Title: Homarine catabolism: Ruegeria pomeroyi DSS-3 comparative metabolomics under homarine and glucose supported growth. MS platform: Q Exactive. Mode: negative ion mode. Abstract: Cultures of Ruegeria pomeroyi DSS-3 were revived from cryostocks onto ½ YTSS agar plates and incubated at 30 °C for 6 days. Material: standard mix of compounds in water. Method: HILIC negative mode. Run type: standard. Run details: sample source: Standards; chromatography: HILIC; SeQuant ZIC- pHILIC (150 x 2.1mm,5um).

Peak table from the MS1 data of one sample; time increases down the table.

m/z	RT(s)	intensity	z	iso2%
140.0456	182	3.9e4	-	-
89.0133	182	3.8e4	-	-
61.0021	183	1.1e5	-	-
214.0811	183	9.6e4	-	-
85.0395	183	4.4e4	-	-
98.0347	183	4.4e4	-	-
164.0822	183	4.2e4	-	-
157.0862	183	4.1e4	-	-
194.9393	184	5.5e4	-	-
115.0057	184	4.5e4	-	-
110.0236	185	4.9e4	-	-
61.0137	185	4.8e4	-	-
123.9010	186	3.9e4	-	-
257.2394	187	5.3e4	-	-
226.9067	188	4.4e4	-	-
127.0389	188	4.2e4	-	-
116.0243	189	5.4e4	-	-
146.0350	189	5.0e4	-	-
269.2485	189	4.8e4	-	-
141.0005	190	7.8e4	-	-
206.1625	190	5.4e4	-	-
61.0168	193	9.6e4	-	-
241.2170	193	4.7e4	-	-
214.0808	193	1.3e5	-	-
96.9762	194	1.5e5	-	-
339.1997	195	3.9e4	-	-
164.0344	195	3.7e4	-	-
265.1575	195	3.6e4	-	-
141.0547	196	7.7e4	-	-
122.9664	197	5.9e4	-	-
68.9945	198	4.6e4	-	-
272.8834	198	3.6e4	-	-
185.0449	200	1.6e5	-	-
119.0239	200	3.9e4	-	-
225.0889	201	4.6e4	-	-
184.0620	201	3.7e4	-	-
133.0397	201	3.7e4	-	-
94.0286	202	3.5e4	-	-
108.0555	203	3.0e5	-	-
61.0260	205	4.4e4	-	-
213.0736	207	1.4e5	-	-
226.9033	207	3.9e4	-	-
61.0130	207	3.5e4	-	-
214.0800	207	1.1e5	-	-
157.0861	207	4.6e4	-	-
116.0342	207	4.4e4	-	-
146.0238	207	4.1e4	-	-
144.9745	207	3.6e4	-	-
116.0423	207	3.5e4	-	-
203.0558	208	4.9e4	-	-
258.9211	208	3.7e4	-	-
84.9894	208	3.7e4	-	-
297.1527	209	4.0e4	-	-
110.0348	211	2.0e5	-	-
202.0728	211	4.8e4	-	-
72.9919	211	4.5e4	-	-
98.0348	211	4.1e4	-	-
139.0696	211	4.1e4	-	-
108.0385	211	4.0e4	-	-
61.0165	212	6.6e4	-	-
216.0886	213	4.0e4	-	-
89.0133	213	3.9e4	-	-
143.0705	213	3.7e4	-	-
130.0400	214	2.1e5	-	-
107.0432	214	1.8e5	-	-
159.0667	214	1.3e5	-	-
121.0397	214	7.9e4	-	-
76.9867	214	7.8e4	-	-
165.0773	214	6.6e4	-	-
206.0464	214	4.9e4	-	-
265.1573	214	4.3e4	-	-
97.0283	214	3.6e4	-	-
133.0590	214	3.5e4	-	-
131.0353	215	2.0e5	-	-
146.0714	215	9.4e4	-	-
200.0936	215	6.6e4	-	-
160.0507	215	5.6e4	-	-
119.0239	215	5.5e4	-	-
210.0782	215	5.1e4	-	-
118.0036	215	5.0e4	-	-
185.0823	215	4.9e4	-	-
135.0554	215	4.5e4	-	-
203.0933	215	4.1e4	-	-
71.0126	215	4.0e4	-	-
194.9393	216	5.7e4	-	-
84.0191	216	4.1e4	-	-
162.9592	216	4.0e4	-	-
61.0269	216	3.9e4	-	-
157.0862	217	4.7e4	-	-
188.9388	218	4.6e4	-	-
80.9156	219	2.2e5	-	-
78.9177	219	1.7e5	-	-
112.0392	219	3.8e4	-	-
139.9745	219	3.8e4	-	-
272.8832	219	3.7e4	-	-
236.1244	219	3.8e4	-	-
61.0140	220	5.4e4	-	-
164.0344	220	4.3e4	-	-
115.0501	221	3.7e4	-	-
313.0903	222	5.6e4	-	-
